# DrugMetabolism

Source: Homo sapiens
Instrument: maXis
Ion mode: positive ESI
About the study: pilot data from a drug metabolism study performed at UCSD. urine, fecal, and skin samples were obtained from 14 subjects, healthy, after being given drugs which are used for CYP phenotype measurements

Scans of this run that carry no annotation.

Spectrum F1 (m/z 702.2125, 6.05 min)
223.0646, 334
281.0477, 236
297.0814, 289
299.0605, 411
355.0696, 999
356.0731, 375
359.0322, 452
371.1030, 809
372.0998, 433
429.0930, 599
430.0870, 381
445.1177, 698
663.4540, 270
664.4653, 329

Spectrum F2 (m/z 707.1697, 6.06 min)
223.0618, 28
297.0812, 30
299.0759, 33
356.0760, 33
371.1029, 35
372.1024, 35
373.1019, 73
374.1020, 46
429.0923, 23
430.0895, 38
431.0845, 78
432.0814, 26
447.1115, 31
707.1685, 999

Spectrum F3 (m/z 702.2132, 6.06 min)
223.0664, 361
267.0004, 254
281.0544, 292
285.0074, 197
341.0163, 186
355.0689, 857
356.0748, 357
359.0294, 209
371.1023, 999
372.0989, 256
429.0920, 420
445.1201, 471
447.1243, 142
663.4606, 286

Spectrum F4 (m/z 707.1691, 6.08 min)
223.0615, 56
297.2450, 51
301.0515, 44
355.0732, 50
357.0861, 45
372.1136, 58
373.0960, 147
431.0890, 47
619.4883, 43
646.4361, 48
647.4551, 58
675.4077, 58
685.0372, 54
707.1677, 999

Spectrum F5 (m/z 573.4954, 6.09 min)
119.0849, 216
171.1041, 89
277.2195, 184
281.2520, 123
293.2471, 99
387.3589, 89
419.3906, 115
457.3638, 115
523.4551, 181
541.4558, 99
559.4737, 616
560.4846, 110
571.4224, 199
573.4918, 999

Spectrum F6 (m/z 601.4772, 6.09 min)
97.1023, 143
147.1151, 83
245.2222, 90
281.2491, 178
282.2477, 85
299.2615, 238
435.3728, 73
544.4789, 77
562.5015, 162
580.5004, 248
582.4706, 77
598.4519, 221
599.4615, 999
601.4797, 572

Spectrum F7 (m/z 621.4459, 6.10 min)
337.2368, 23
339.2520, 356
340.2565, 105
540.0035, 48
618.4836, 21
619.4917, 999
621.4516, 50

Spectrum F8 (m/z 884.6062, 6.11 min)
97.1058, 33
285.8192, 30
337.1227, 32
369.1649, 29
391.1953, 26
465.3904, 26
603.3983, 25
615.1657, 32
619.4865, 45
663.4465, 25
721.3979, 25
722.5502, 52
881.6329, 25
884.6025, 999

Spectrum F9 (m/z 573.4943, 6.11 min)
263.2334, 88
305.2465, 84
315.2365, 85
449.3462, 93
523.4595, 177
539.4450, 85
541.4756, 206
557.4491, 102
558.4568, 103
559.4171, 87
559.4725, 343
570.4209, 88
571.4389, 121
573.4955, 999

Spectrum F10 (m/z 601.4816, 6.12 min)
97.0998, 45
181.1553, 32
193.1556, 32
203.1877, 35
263.2370, 28
281.2511, 96
299.2606, 87
461.3578, 45
562.4897, 34
580.5076, 36
598.4495, 88
599.3478, 47
599.4639, 999
601.4771, 546

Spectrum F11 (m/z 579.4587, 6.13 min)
125.0967, 80
281.2448, 72
293.2527, 71
405.3703, 158
541.4647, 115
543.4807, 141
544.4874, 86
545.4954, 113
559.4707, 549
560.4832, 147
561.4873, 225
576.4625, 73
577.4814, 187
579.4619, 999

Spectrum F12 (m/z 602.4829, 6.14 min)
153.0903, 55
204.0243, 55
281.2457, 54
282.2534, 60
299.2678, 81
319.2299, 56
468.8682, 50
545.4977, 57
563.3931, 51
569.4255, 50
585.3708, 53
599.4657, 999
600.4669, 436
602.4804, 374

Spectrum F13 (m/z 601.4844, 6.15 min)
157.1245, 31
246.1482, 36
246.2279, 43
264.2345, 32
271.2457, 32
281.2510, 71
282.2524, 138
299.2482, 40
324.2057, 37
544.4713, 48
562.4921, 44
598.4578, 46
599.4666, 999
601.4792, 641

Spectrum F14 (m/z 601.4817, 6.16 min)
81.0728, 40
90.9836, 49
125.0625, 45
139.1484, 61
263.2341, 41
281.2555, 64
299.2530, 47
300.2599, 48
319.2214, 42
336.1589, 45
562.4945, 89
598.4436, 67
599.4646, 999
601.4805, 911

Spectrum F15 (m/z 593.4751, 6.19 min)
279.2313, 113
281.2450, 74
299.2542, 73
310.3243, 82
315.1940, 48
317.2045, 75
337.2331, 73
339.2493, 114
531.4767, 66
547.3493, 73
573.4915, 55
590.4794, 65
591.4611, 797
593.4752, 999

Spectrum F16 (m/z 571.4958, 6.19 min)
97.1030, 126
173.1354, 132
189.1597, 99
237.2223, 116
261.2220, 122
279.2319, 999
280.2364, 282
281.2512, 136
282.2508, 102
299.2600, 260
317.2057, 132
539.4530, 142
568.5751, 195
569.4299, 138

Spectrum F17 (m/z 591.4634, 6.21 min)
173.1339, 50
277.2129, 123
279.2360, 136
310.3116, 80
337.2369, 208
339.2497, 179
340.2625, 53
551.4073, 51
573.4772, 66
577.4933, 52
588.5498, 175
589.3754, 59
589.4413, 167
591.4572, 999

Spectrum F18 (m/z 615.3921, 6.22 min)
198.0233, 94
279.2365, 420
319.2282, 152
337.1691, 434
337.2366, 377
338.1696, 199
339.1694, 327
339.2503, 999
341.2125, 106
417.3686, 104
575.5118, 141
611.9170, 111
613.4578, 354
613.5777, 129

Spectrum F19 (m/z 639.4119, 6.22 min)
325.1993, 148
337.1702, 96
339.1776, 117
343.2237, 110
359.2260, 137
361.2340, 853
601.4261, 223
602.4021, 98
603.3383, 100
603.4317, 999
604.4351, 452
605.4476, 166
609.5119, 133
637.4242, 241

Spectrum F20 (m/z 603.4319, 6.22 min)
264.2413, 42
299.2538, 79
310.1237, 57
320.2223, 46
324.2252, 62
325.2054, 66
337.1670, 51
373.2297, 46
435.3739, 41
600.3497, 47
600.4658, 233
601.3703, 67
601.4774, 999
603.4321, 489

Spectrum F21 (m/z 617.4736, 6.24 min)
281.2455, 42
322.2389, 38
331.9522, 53
337.1679, 137
337.2347, 240
339.1714, 78
339.2493, 347
340.2542, 134
540.0107, 146
558.0139, 60
614.4603, 52
615.4586, 164
615.5814, 280
617.4746, 999

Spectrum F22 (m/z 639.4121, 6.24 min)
262.8659, 118
298.8758, 118
324.2067, 218
337.1766, 98
361.2273, 182
559.4714, 133
566.6955, 118
600.4579, 98
602.4222, 160
603.4379, 999
604.4440, 582
619.4147, 103
636.4235, 123
637.4303, 211

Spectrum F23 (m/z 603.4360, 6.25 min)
173.1488, 64
216.9215, 78
299.2646, 83
316.7734, 72
319.2251, 78
320.2389, 107
322.2396, 101
324.2010, 137
325.2104, 99
525.2626, 67
569.4172, 165
600.4602, 536
601.4852, 999
603.4351, 790

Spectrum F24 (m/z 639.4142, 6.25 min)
283.2624, 105
311.2954, 137
324.2035, 254
337.1677, 109
359.1568, 93
361.2354, 182
514.5001, 99
601.4254, 115
603.4332, 999
604.4359, 299
605.4395, 135
619.4197, 139
637.3755, 168
637.4421, 174

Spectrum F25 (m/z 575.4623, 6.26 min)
141.1297, 68
175.1522, 67
295.2186, 71
301.2108, 94
405.3828, 58
413.3440, 60
523.4537, 80
541.4747, 71
543.4828, 64
559.4694, 173
561.4893, 213
573.4425, 139
573.4979, 273
575.4644, 999

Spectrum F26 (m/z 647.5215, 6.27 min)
158.9922, 88
170.9962, 88
179.0399, 95
436.0372, 95
563.3553, 113
589.3794, 144
607.3030, 100
609.3986, 98
614.4850, 108
644.4831, 160
644.5572, 124
645.4658, 240
645.5073, 219
647.5157, 999

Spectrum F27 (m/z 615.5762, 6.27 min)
185.0080, 121
279.2308, 228
317.2088, 149
337.2378, 303
338.1693, 152
339.2462, 357
341.2075, 175
575.3987, 131
577.4160, 114
579.6543, 114
613.3813, 129
613.4290, 293
613.4723, 276
615.5773, 999

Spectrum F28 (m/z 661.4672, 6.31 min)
327.0787, 225
343.2285, 198
439.2047, 269
495.2662, 404
551.3289, 666
600.4261, 209
607.4028, 380
608.3880, 232
623.4590, 699
624.4636, 804
625.4214, 548
625.4784, 484
658.5422, 246
661.4641, 999

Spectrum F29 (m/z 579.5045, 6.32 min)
245.2267, 244
321.2767, 204
515.4855, 236
525.4638, 180
528.4886, 176
543.4789, 452
544.4812, 474
545.4930, 214
559.4680, 151
560.4754, 174
561.4887, 999
562.4977, 240
576.4733, 256
577.4847, 224

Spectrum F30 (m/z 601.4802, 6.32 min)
90.9788, 42
132.9886, 37
178.9972, 40
263.2403, 68
324.2055, 97
381.1902, 42
458.3731, 39
505.0292, 46
563.4921, 38
564.3729, 42
569.4192, 47
598.4575, 63
599.4637, 330
601.4782, 999
